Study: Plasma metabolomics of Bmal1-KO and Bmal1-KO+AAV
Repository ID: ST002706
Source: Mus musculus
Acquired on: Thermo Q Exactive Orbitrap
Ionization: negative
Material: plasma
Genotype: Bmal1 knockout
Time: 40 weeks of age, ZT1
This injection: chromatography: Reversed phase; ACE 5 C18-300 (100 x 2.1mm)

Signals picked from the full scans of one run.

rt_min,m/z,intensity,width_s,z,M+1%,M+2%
1.35,188.056,3.1e5,2,-,-,-
1.35,189.004,2.4e5,2,-,-,-
1.35,353.010,2.0e5,10,-,-,-
1.35,219.991,1.1e5,2,-,-,-
1.36,146.046,3.7e5,2,-,-,-
1.36,271.092,1.5e5,3,-,-,-
1.36,88.945,1.3e5,2,-,-,-
1.36,217.083,7.8e5,2,-,-,-
1.36,217.046,4.9e5,5,-,-,-
1.36,99.009,1.7e5,8,-,-,-
1.36,247.030,1.5e5,1,-,-,-
1.36,239.065,1.6e5,1,-,-,-
1.36,147.986,1.2e5,7,-,-,-
1.36,163.061,1.2e5,2,-,-,-
1.36,128.035,1.2e5,2,-,-,-
1.36,303.131,2.5e5,2,-,-,-
1.36,390.137,1.8e5,2,-,-,-
1.37,188.093,5.5e5,2,-,-,-
1.37,264.963,1.3e5,4,-,-,-
1.37,191.020,1.1e5,3,-,-,-
1.37,102.027,3.3e5,5,-,-,-
1.37,314.100,1.5e5,2,-,-,-
1.37,210.088,1.4e5,2,-,-,-
1.37,332.991,1.3e5,3,-,-,-
1.38,313.018,7.4e5,3,1,13,-
1.38,335.000,2.8e5,4,1,14,-
1.38,273.003,1.6e5,4,-,-,-
1.38,356.981,1.0e5,3,-,-,-
1.38,164.986,6.8e5,3,1,6,5
1.38,279.009,5.6e5,9,1,10,-
1.38,202.972,5.2e5,4,-,-,-
1.38,224.955,2.5e5,4,-,-,-
1.38,204.969,2.0e5,3,-,-,-
1.38,226.952,1.0e5,3,-,-,-
1.39,459.086,1.3e5,4,-,-,-
1.39,213.001,1.2e5,4,-,-,-
1.39,161.020,3.9e5,8,-,-,-
1.40,286.054,1.0e5,3,-,-,-
1.40,197.807,1.2e5,5,-,-,-
1.41,195.811,1.2e5,4,-,-,-
1.42,299.122,1.5e5,3,-,-,-
1.42,263.097,1.5e5,3,1,20,-
1.42,282.029,1.3e5,15,-,-,-
1.42,234.134,1.9e5,3,-,-,-
1.43,237.018,1.8e5,4,-,-,-
1.43,89.111,1.4e5,3,-,-,-
1.43,258.042,1.2e5,5,-,-,-
1.43,146.028,6.0e5,5,-,-,-
1.43,149.045,5.5e5,3,1,7,-
1.43,158.015,1.7e5,19,-,-,-
1.43,88.936,1.7e5,1,-,-,-
1.43,233.030,1.2e5,6,-,-,-
1.43,299.085,1.9e5,3,1,14,-
1.43,258.996,1.6e5,9,-,-,-
1.45,188.949,1.4e5,23,-,-,-
1.45,347.109,4.4e5,3,1,19,-
1.45,217.119,1.9e5,4,1,13,-
1.46,303.083,2.6e5,3,1,15,-
1.46,146.046,6.8e5,4,1,7,-
1.46,257.077,1.9e5,3,-,-,-
1.46,264.019,1.0e5,15,-,-,-
1.47,145.025,4.2e5,4,-,-,-
1.48,162.839,2.5e5,4,-,-,-
1.48,237.049,9.4e5,1,-,-,-
1.48,225.061,9.2e5,1,1,9,-
1.48,94.925,8.3e5,1,-,-,-
1.48,221.012,8.1e5,1,-,-,-
1.48,102.956,7.9e5,1,-,-,-
1.48,119.035,7.8e5,1,-,-,-
1.48,174.088,6.9e5,1,-,-,-
1.48,135.030,5.9e5,1,-,-,-
1.48,209.066,5.9e5,3,-,-,-
1.48,191.020,5.3e5,1,-,-,-
1.48,160.025,5.3e5,1,-,-,-
1.48,315.041,5.1e5,1,1,13,-
1.48,329.040,4.2e5,1,1,10,-
1.48,293.054,4.2e5,4,1,12,34
1.48,129.019,4.0e5,1,-,-,-
1.48,200.965,3.4e5,27,-,-,-
1.48,261.072,3.0e5,1,-,-,-
1.48,143.035,2.9e5,22,1,5,-
1.48,162.957,2.7e5,1,-,-,-
1.48,132.030,2.4e5,1,-,-,-
1.48,341.999,2.4e5,1,-,-,-
1.48,351.020,2.3e5,1,-,-,-
1.48,104.954,2.3e5,1,-,-,-
1.48,80.974,2.3e5,1,-,-,-
1.48,110.970,1.9e5,35,-,-,-
1.48,180.059,1.9e5,1,-,-,-
1.48,172.985,1.8e5,12,-,-,-
1.48,105.019,1.8e5,1,-,-,-
1.48,224.999,1.6e5,32,-,-,-
1.48,357.028,1.5e5,1,-,-,-
1.48,100.003,1.3e5,9,-,-,-
1.48,605.154,1.3e5,1,-,-,-
1.48,166.018,1.2e5,1,-,-,-
1.48,155.010,1.2e5,3,-,-,-
1.48,213.017,1.1e5,2,-,-,-
1.48,82.971,1.1e5,1,-,-,-
1.48,253.092,1.1e5,1,-,-,-
1.48,102.019,1.0e5,1,-,-,-
1.48,204.941,1.0e5,1,-,-,-
1.48,233.077,1.0e5,1,-,-,-
1.48,124.991,9.9e4,1,-,-,-
1.49,228.999,5.1e5,3,1,7,27
1.49,351.103,1.6e5,3,-,-,-
1.49,229.083,9.4e5,4,1,9,1
1.49,251.064,1.5e5,4,-,-,-
1.49,127.051,7.8e5,4,1,6,-
1.49,239.028,4.5e5,4,1,11,-
1.49,160.842,2.5e5,5,-,-,-
1.50,220.976,3.5e5,3,1,9,-
1.50,125.035,3.4e5,4,1,4,-
1.50,365.071,1.3e5,3,-,-,-
1.50,189.040,1.0e5,4,-,-,-
1.51,169.025,2.6e5,4,-,-,-
1.51,173.020,1.8e5,3,-,-,-
1.51,220.939,1.8e5,10,-,-,-
1.51,372.023,1.5e5,3,-,-,-
1.51,163.061,1.2e5,3,-,-,-
1.51,328.107,7.2e5,3,1,12,-
1.51,179.008,1.5e5,3,-,-,-
1.51,342.073,1.0e5,2,-,-,-
1.52,157.025,2.8e5,3,1,5,-
1.52,351.057,2.7e5,5,-,-,-
1.52,112.017,1.5e5,3,-,-,-
1.52,261.060,1.4e5,3,-,-,-
1.52,276.031,1.3e5,4,-,-,-
1.52,169.017,1.0e5,3,-,-,-
1.52,284.018,1.1e5,3,-,-,-
1.52,215.010,1.1e5,10,-,-,-
1.52,322.027,1.0e5,3,-,-,-
1.52,232.005,1.5e5,3,-,-,-
1.53,319.077,3.9e5,3,-,-,-
1.53,206.002,3.8e5,3,1,5,32
1.53,328.044,1.8e5,4,-,-,-
1.53,115.004,1.8e5,4,-,-,-
1.53,223.033,9.9e4,3,-,-,-
1.53,117.019,3.0e5,5,-,-,-
1.53,254.114,1.4e5,3,1,10,-
1.54,91.028,2.7e5,3,-,-,-
1.54,359.070,1.1e5,4,-,-,-
1.54,419.141,3.1e5,3,1,21,-
1.55,132.066,7.4e5,3,1,5,-
1.55,195.033,3.1e5,3,-,-,-
1.55,287.086,1.5e5,3,1,8,-
1.56,204.087,2.0e5,5,-,-,-
1.56,101.072,1.9e5,5,-,-,-
1.57,218.982,2.3e5,25,-,-,-
1.57,285.070,4.6e5,5,1,9,-
1.57,181.995,2.2e5,4,-,-,-
1.57,201.088,1.4e5,5,-,-,-
1.58,231.015,2.2e5,5,1,8,32
1.58,129.067,3.4e5,5,1,7,-
1.59,417.126,4.6e5,3,1,16,-
1.59,241.044,3.9e5,5,-,-,-
1.59,301.020,3.0e5,3,1,11,-
1.59,439.108,1.3e5,3,-,-,-
1.60,153.030,7.3e5,3,1,7,-
1.60,355.075,7.3e5,3,1,14,3
1.60,487.131,1.6e5,3,1,26,-
1.60,227.103,9.4e5,4,1,10,2
1.60,311.049,7.2e5,4,1,12,-
1.60,229.046,1.6e5,5,-,-,-
1.60,333.057,1.2e5,3,-,-,-
1.61,303.017,1.1e5,3,-,-,-
1.61,134.047,2.0e5,3,-,-,-
1.61,91.028,1.6e5,3,-,-,-
1.62,223.075,1.9e5,3,1,15,-
1.64,316.114,1.1e5,5,-,-,-
1.66,259.043,1.8e5,4,1,7,-
1.66,91.028,1.4e5,4,-,-,-
1.66,206.049,1.8e5,4,-,-,-
1.66,160.842,2.0e5,4,-,-,-
1.67,169.012,1.5e5,4,1,8,-
1.67,215.017,1.4e5,3,-,-,-
1.67,206.972,1.4e5,4,-,-,-
1.68,112.016,2.6e5,4,-,-,-
1.69,135.012,3.0e5,3,1,5,5
1.69,111.009,1.2e5,4,-,-,-
1.69,183.041,4.0e5,7,1,9,-
1.69,166.014,1.7e5,5,1,8,-
1.69,254.114,9.9e4,4,1,13,-
1.70,227.031,3.6e5,7,1,10,-
1.70,245.064,2.7e5,4,1,10,-
1.70,249.013,1.5e5,6,1,12,-
1.72,119.035,4.4e5,4,1,5,3
1.72,217.083,2.5e5,4,1,9,-
1.73,139.051,6.9e5,4,1,7,-
1.73,212.065,1.7e5,3,1,7,-
1.74,285.070,1.9e5,4,1,12,-
1.74,231.015,1.1e5,4,-,-,-
1.75,238.048,4.4e5,4,1,9,33
1.75,241.044,3.7e5,4,-,-,-
1.75,292.104,7.3e5,4,1,13,3
1.75,202.072,7.2e5,4,1,8,1
1.75,278.055,6.8e5,3,1,11,35
1.75,130.051,6.4e5,4,1,5,-
1.75,332.110,6.3e5,3,1,14,-
1.75,248.077,3.0e5,4,1,11,-
